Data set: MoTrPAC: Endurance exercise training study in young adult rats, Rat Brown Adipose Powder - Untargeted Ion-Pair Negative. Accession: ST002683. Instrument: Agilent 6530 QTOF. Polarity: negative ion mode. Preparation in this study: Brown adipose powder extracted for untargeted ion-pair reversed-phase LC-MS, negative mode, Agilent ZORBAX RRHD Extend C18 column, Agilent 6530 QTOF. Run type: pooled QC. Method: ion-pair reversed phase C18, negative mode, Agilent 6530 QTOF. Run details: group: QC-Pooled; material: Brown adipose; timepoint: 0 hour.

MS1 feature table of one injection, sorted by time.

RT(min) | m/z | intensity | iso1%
1.06 | 383.022 | 7.1e3 | -
1.06 | 578.985 | 6.9e3 | -
1.06 | 765.996 | 6.4e3 | -
1.06 | 382.026 | 6.4e3 | -
1.06 | 870.931 | 5.7e3 | -
1.06 | 1050.931 | 5.2e3 | -
1.06 | 1134.928 | 5.0e3 | -
1.06 | 848.004 | 4.4e3 | -
1.07 | 1116.951 | 9.9e3 | -
1.07 | 952.938 | 9.6e3 | -
1.07 | 1118.948 | 6.6e3 | -
1.07 | 954.935 | 6.0e3 | -
1.07 | 1132.936 | 5.8e3 | -
1.07 | 1038.954 | 4.0e3 | -
1.09 | 1008.879 | 9.6e3 | -
1.09 | 924.874 | 8.7e3 | -
1.09 | 254.979 | 7.5e3 | -
1.09 | 814.917 | 6.6e3 | -
1.09 | 602.982 | 5.8e3 | -
1.09 | 1171.951 | 5.7e3 | -
1.09 | 1187.923 | 5.0e3 | -
1.09 | 1179.954 | 4.8e3 | 113
1.09 | 1147.933 | 4.7e3 | -
1.09 | 1174.898 | 4.6e3 | -
1.09 | 999.967 | 3.9e3 | 98
1.09 | 767.072 | 3.8e3 | -
1.09 | 1098.444 | 3.2e3 | -
1.11 | 828.891 | 1.0e4 | -
1.11 | 879.952 | 1.0e4 | 75
1.11 | 896.925 | 9.2e3 | -
1.11 | 452.941 | 7.9e3 | -
1.11 | 1073.030 | 6.7e3 | -
1.11 | 1075.917 | 6.7e3 | -
1.11 | 1089.950 | 6.4e3 | -
1.11 | 991.022 | 6.1e3 | -
1.11 | 912.898 | 5.9e3 | -
1.11 | 1114.916 | 5.9e3 | -
1.11 | 1081.969 | 5.7e3 | 74
1.11 | 354.959 | 5.4e3 | -
1.11 | 227.112 | 5.2e3 | -
1.11 | 909.019 | 4.9e3 | -
1.11 | 1099.954 | 4.5e3 | -
1.11 | 1016.937 | 4.4e3 | -
1.11 | 1195.934 | 4.1e3 | -
1.11 | 1092.017 | 4.1e3 | -
1.11 | 1089.002 | 4.0e3 | -
1.11 | 1172.459 | 3.2e3 | -
1.11 | 1131.456 | 3.2e3 | 134
1.12 | 975.046 | 9.9e3 | -
1.12 | 705.041 | 3.6e3 | -
1.12 | 701.039 | 3.3e3 | -
1.19 | 116.929 | 6.8e3 | -
1.22 | 325.125 | 9.7e3 | -
1.22 | 127.052 | 5.5e3 | -
1.22 | 375.154 | 4.2e3 | -
1.22 | 268.104 | 3.8e3 | -
1.22 | 304.071 | 3.1e3 | -
1.22 | 74.025 | 2.9e3 | -
1.24 | 361.138 | 8.5e3 | -
1.24 | 573.222 | 7.6e3 | -
1.24 | 150.079 | 6.9e3 | -
1.24 | 471.151 | 6.0e3 | -
1.24 | 271.004 | 5.6e3 | -
1.24 | 345.143 | 4.9e3 | -
1.24 | 286.978 | 3.8e3 | -
1.24 | 640.214 | 2.2e3 | -
1.26 | 535.141 | 9.0e3 | -
1.26 | 714.106 | 8.5e3 | -
1.26 | 971.208 | 7.9e3 | -
1.26 | 721.179 | 6.5e3 | -
1.26 | 508.123 | 5.5e3 | -
1.26 | 339.063 | 5.2e3 | -
1.26 | 459.139 | 2.3e3 | -
1.27 | 616.129 | 8.4e3 | -
1.27 | 741.144 | 7.8e3 | -
1.27 | 111.947 | 6.2e3 | -
1.27 | 873.228 | 3.9e3 | -
1.27 | 521.032 | 3.3e3 | -
1.27 | 391.103 | 3.0e3 | -
1.27 | 591.090 | 3.0e3 | -
1.27 | 361.092 | 2.6e3 | -
1.27 | 81.954 | 2.1e3 | -
1.29 | 786.119 | 7.3e3 | -
1.29 | 376.102 | 3.4e3 | -
1.29 | 216.045 | 3.1e3 | -
1.29 | 299.103 | 2.7e3 | -
1.29 | 666.212 | 2.5e3 | -
1.31 | 536.090 | 9.2e3 | -
1.31 | 1023.330 | 7.4e3 | -
1.31 | 668.173 | 7.0e3 | -
1.31 | 292.080 | 6.1e3 | -
1.31 | 543.163 | 5.4e3 | 23
1.31 | 799.245 | 4.8e3 | -
1.31 | 438.148 | 2.6e3 | -
1.32 | 649.298 | 1.0e4 | -
1.32 | 392.202 | 9.5e3 | -
1.32 | 255.078 | 8.2e3 | -
1.32 | 118.052 | 5.7e3 | -
1.32 | 310.126 | 5.3e3 | 24
1.32 | 673.213 | 5.0e3 | -
1.32 | 573.129 | 4.9e3 | -
1.32 | 291.045 | 4.3e3 | -
1.32 | 466.124 | 4.2e3 | -
1.32 | 174.089 | 4.1e3 | -
1.32 | 542.146 | 3.4e3 | -
1.32 | 131.082 | 2.9e3 | -
1.32 | 334.082 | 2.8e3 | -
1.32 | 461.157 | 2.7e3 | -
1.32 | 164.039 | 2.7e3 | -
1.32 | 433.058 | 2.2e3 | -
1.34 | 261.133 | 9.4e3 | -
1.34 | 427.128 | 9.3e3 | -
1.34 | 367.107 | 7.9e3 | -
1.34 | 654.341 | 7.6e3 | -
1.34 | 307.115 | 6.4e3 | -
1.34 | 277.060 | 5.6e3 | -
1.34 | 166.030 | 4.5e3 | -
1.34 | 157.038 | 4.0e3 | -
1.34 | 1045.011 | 3.7e3 | -
1.34 | 405.119 | 3.7e3 | -
1.34 | 457.138 | 2.9e3 | -
1.34 | 225.055 | 2.5e3 | -
1.34 | 708.226 | 2.5e3 | -
1.34 | 298.115 | 2.3e3 | -
1.34 | 426.132 | 2.2e3 | -
1.34 | 122.065 | 2.1e3 | -
1.36 | 283.114 | 7.3e3 | -
1.36 | 489.177 | 6.8e3 | -
1.36 | 280.104 | 3.4e3 | -
1.36 | 518.157 | 3.1e3 | -
1.36 | 472.179 | 2.7e3 | -
1.36 | 796.283 | 2.2e3 | 48
1.37 | 139.985 | 9.6e3 | -
1.37 | 114.057 | 5.6e3 | -
1.37 | 271.106 | 3.4e3 | -
1.39 | 173.094 | 8.3e3 | -
1.39 | 313.129 | 7.1e3 | -
1.39 | 307.074 | 4.4e3 | -
1.39 | 343.126 | 4.4e3 | -
1.39 | 303.130 | 2.4e3 | -
1.41 | 323.078 | 1.0e4 | 23
1.41 | 168.044 | 7.7e3 | -
1.41 | 103.041 | 5.6e3 | -
1.41 | 253.095 | 5.5e3 | -
1.41 | 346.082 | 4.2e3 | -
1.41 | 396.123 | 3.2e3 | -
1.41 | 214.182 | 2.9e3 | -
1.41 | 333.122 | 2.4e3 | -
1.41 | 401.168 | 2.3e3 | -
1.41 | 168.077 | 2.3e3 | -
1.41 | 416.141 | 2.3e3 | -
1.42 | 281.127 | 6.9e3 | 25
1.42 | 299.139 | 6.7e3 | -
1.42 | 304.155 | 4.9e3 | -
1.42 | 605.116 | 4.0e3 | -
1.42 | 416.182 | 2.9e3 | -
1.42 | 506.143 | 2.3e3 | -
1.42 | 120.086 | 2.1e3 | -
1.44 | 260.150 | 6.5e3 | -
1.44 | 354.109 | 3.6e3 | -
1.44 | 417.135 | 3.3e3 | -
1.44 | 611.144 | 3.0e3 | -
1.44 | 349.093 | 2.8e3 | -
1.44 | 368.078 | 2.7e3 | -
1.44 | 493.169 | 2.6e3 | -
1.44 | 239.115 | 2.6e3 | -
1.44 | 265.167 | 2.4e3 | -
1.44 | 359.126 | 2.3e3 | -
1.44 | 422.150 | 2.2e3 | -
1.44 | 398.210 | 2.2e3 | -
1.44 | 351.097 | 2.2e3 | -
1.46 | 279.076 | 9.9e3 | -
1.46 | 296.136 | 8.8e3 | 22
1.46 | 301.152 | 5.8e3 | 17
1.46 | 284.092 | 5.6e3 | -
1.46 | 320.075 | 4.9e3 | -
1.46 | 418.138 | 4.8e3 | 29
1.46 | 89.025 | 3.4e3 | -
1.46 | 423.153 | 3.2e3 | 33
1.46 | 292.034 | 3.2e3 | -
1.46 | 393.193 | 2.7e3 | -
1.46 | 299.053 | 2.5e3 | -
1.46 | 119.036 | 2.4e3 | -
1.46 | 297.051 | 2.4e3 | -
1.47 | 274.062 | 6.4e3 | -
1.47 | 331.119 | 3.3e3 | -
1.47 | 367.102 | 2.5e3 | -
1.47 | 431.095 | 2.2e3 | -
1.49 | 198.076 | 5.7e3 | -
1.49 | 361.081 | 4.0e3 | 36
1.49 | 374.037 | 3.0e3 | -
1.49 | 436.112 | 2.9e3 | -
1.49 | 304.071 | 2.3e3 | -
1.49 | 377.045 | 2.2e3 | -
1.49 | 263.069 | 2.1e3 | -
1.51 | 179.057 | 6.5e3 | -
1.51 | 203.093 | 4.6e3 | -
1.51 | 356.065 | 4.4e3 | -
1.51 | 236.973 | 3.5e3 | -
1.51 | 284.089 | 3.1e3 | -
